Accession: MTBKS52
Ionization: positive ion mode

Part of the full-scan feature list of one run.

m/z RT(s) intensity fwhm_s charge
524.516 1026 3.6e1 6 -
674.646 1026 3.1e1 6 1
565.538 1026 2.8e1 2 -
619.596 1026 2.7e1 7 -
508.479 1026 2.2e1 3 -
584.610 1026 2.1e1 4 -
568.574 1026 4.2e1 21 -
623.625 1026 4.0e1 10 -
563.528 1026 2.5e1 5 -
111.019 1026 1.5e1 10 -
548.511 1027 3.3e1 6 -
602.550 1027 3.1e1 6 -
368.397 1027 2.9e1 3 -
575.533 1027 2.9e1 7 -
147.934 1027 1.5e1 4 -
657.636 1027 1.2e1 5 -
384.340 1027 7.1e0 3 -
146.982 1027 4.1e1 11 -
586.528 1027 2.6e1 4 -
226.959 1027 2.2e1 4 -
494.463 1027 1.9e1 5 -
521.481 1027 1.3e1 5 -
579.557 1028 3.5e1 6 -
739.627 1028 7.1e0 6 -
747.525 1028 3.7e1 4 -
737.551 1028 1.8e1 5 -
421.333 1028 1.3e1 5 -
301.164 1028 1.2e1 5 -
173.078 1028 1.0e1 3 -
441.296 1029 3.8e1 5 -
663.664 1029 3.1e1 3 -
265.963 1029 2.5e1 5 -
534.492 1029 3.1e1 7 -
103.958 1029 2.8e1 8 -
641.563 1029 2.1e1 4 -
616.574 1030 4.0e1 7 -
630.604 1030 3.3e1 6 -
743.518 1030 2.8e1 4 -
661.654 1030 1.9e1 4 -
696.499 1030 1.7e1 4 -
552.551 1030 4.1e1 4 -
487.369 1030 3.9e1 7 -
536.516 1030 3.3e1 4 -
674.650 1030 3.1e1 3 -
617.576 1030 2.9e1 6 -
551.517 1030 2.6e1 5 -
537.517 1030 2.2e1 5 -
520.489 1030 2.1e1 11 -
229.145 1030 1.6e1 5 -
236.966 1030 1.1e1 4 -
591.555 1031 3.4e1 6 -
441.308 1031 3.3e1 3 -
621.607 1031 3.0e1 7 -
524.519 1031 2.7e1 4 -
716.698 1031 2.3e1 4 -
544.478 1031 1.7e1 7 -
743.735 1031 8.1e0 4 -
607.593 1031 3.4e1 4 -
685.201 1031 3.4e1 4 -
468.456 1031 2.0e1 3 -
519.467 1031 1.7e1 3 -
542.582 1031 1.7e1 4 -
438.390 1031 1.4e1 5 -
701.651 1031 1.4e1 6 -
716.210 1031 6.1e0 5 -
677.651 1032 2.9e1 5 -
678.674 1032 2.7e1 6 -
521.474 1032 1.9e1 4 -
112.089 1032 1.6e1 9 -
444.345 1032 1.5e1 6 -
419.316 1032 3.5e1 8 -
635.640 1032 3.1e1 3 -
647.649 1032 2.3e1 4 -
421.320 1032 1.8e1 4 -
149.934 1032 1.7e1 12 -
526.528 1033 2.9e1 3 -
704.687 1033 2.8e1 8 -
559.486 1033 2.3e1 10 -
385.299 1033 1.2e1 5 -
595.593 1034 3.3e1 11 -
619.573 1034 3.3e1 4 -
575.419 1034 2.8e1 5 -
1003.250 1034 1.9e1 4 -
503.431 1034 1.5e1 8 -
468.447 1034 1.0e1 7 -
676.650 1034 3.8e1 4 -
603.549 1034 3.7e1 12 -
548.518 1034 3.1e1 3 -
652.680 1034 2.9e1 6 -
589.543 1034 2.7e1 8 -
599.527 1034 2.5e1 3 -
627.540 1034 2.0e1 4 -
408.371 1034 1.7e1 7 -
621.623 1035 3.5e1 4 -
413.268 1035 3.1e1 7 -
1004.237 1035 2.4e1 5 -
573.503 1035 2.3e1 5 -
585.515 1035 2.0e1 5 -
1006.256 1035 1.3e1 5 -
954.611 1035 9.1e0 4 -
538.531 1035 3.9e1 3 -
628.567 1035 2.8e1 5 -
250.186 1035 1.4e1 5 -
1000.289 1035 6.1e0 4 -
630.581 1036 3.6e1 3 -
563.539 1036 3.4e1 2 -
642.589 1036 3.3e1 9 -
265.965 1036 3.1e1 10 -
716.683 1036 1.6e1 6 -
540.541 1036 4.0e1 7 -
631.599 1036 3.4e1 8 -
680.674 1036 3.3e1 4 -
588.538 1036 3.1e1 6 -
672.648 1036 2.9e1 4 -
601.555 1036 2.7e1 7 -
215.132 1036 2.6e1 5 -
751.531 1036 1.5e1 3 -
545.482 1036 1.4e1 4 -
663.657 1037 2.4e1 6 -
391.291 1037 2.2e1 7 -
512.520 1037 2.1e1 4 -
555.556 1037 2.0e1 4 -
726.689 1037 1.5e1 4 -
621.609 1037 3.5e1 5 -
588.555 1037 3.0e1 4 -
111.021 1037 1.4e1 4 -
514.534 1037 1.1e1 6 -
124.092 1037 1.0e1 3 -
507.478 1038 1.2e1 3 -
512.419 1038 7.5e0 3 -
552.545 1038 3.9e1 5 -
617.569 1038 3.4e1 4 -
567.564 1038 2.8e1 4 -
656.615 1038 2.5e1 6 -
775.550 1039 3.8e1 4 -
146.981 1039 3.5e1 6 -
553.549 1039 3.4e1 5 -
600.538 1039 3.1e1 3 -
704.722 1039 2.2e1 4 -
102.091 1039 2.1e1 16 -
664.666 1039 4.1e1 7 -
662.661 1039 3.9e1 4 -
642.606 1039 2.3e1 7 -
619.429 1039 1.8e1 4 -
584.505 1039 1.5e1 4 -
564.555 1040 3.8e1 4 -
649.629 1040 3.1e1 9 -
611.532 1040 2.4e1 5 -
147.936 1040 1.5e1 7 -
182.192 1040 3.6e1 5 -
536.523 1040 3.5e1 7 -
526.541 1040 2.8e1 7 -
547.498 1040 2.8e1 5 -
708.731 1040 1.7e1 4 -
453.408 1040 9.1e0 4 -
616.566 1041 3.4e1 5 -
579.559 1041 3.2e1 2 -
158.968 1041 2.5e1 18 -
406.329 1041 2.4e1 7 -
693.679 1041 2.1e1 3 -
513.537 1041 9.1e0 5 -
602.568 1041 3.3e1 4 -
563.520 1041 3.2e1 7 -
724.686 1041 1.5e1 5 -
502.437 1041 9.1e0 5 -
573.505 1042 2.6e1 4 -
217.108 1042 2.5e1 11 -
628.595 1042 2.4e1 5 -
226.956 1042 3.5e1 14 -
593.564 1042 3.4e1 5 -
633.616 1042 3.3e1 5 -
613.570 1042 2.0e1 5 -
630.591 1043 4.2e1 7 -
554.560 1043 4.0e1 5 -
560.515 1043 3.2e1 5 -
522.499 1043 2.9e1 8 -
680.667 1043 2.7e1 5 -
639.647 1043 2.4e1 3 -
124.086 1043 1.3e1 11 -
149.933 1043 1.0e1 4 -
674.653 1043 3.2e1 8 -
626.639 1043 2.9e1 3 -
509.481 1043 2.6e1 6 -
570.479 1043 2.4e1 3 -
648.642 1044 4.1e1 5 -
619.597 1044 3.5e1 5 -
352.358 1044 3.4e1 4 -
627.567 1044 2.9e1 5 -
591.560 1044 2.8e1 3 -
561.514 1044 2.6e1 15 -
700.670 1044 2.1e1 6 -
669.589 1044 9.7e0 4 -
646.627 1044 3.9e1 7 -
652.674 1044 3.7e1 3 -
676.671 1044 3.4e1 9 -
638.663 1044 3.2e1 5 -
668.635 1044 2.8e1 3 -
571.498 1044 2.2e1 5 -
170.097 1044 1.4e1 6 -
589.539 1045 3.6e1 8 -
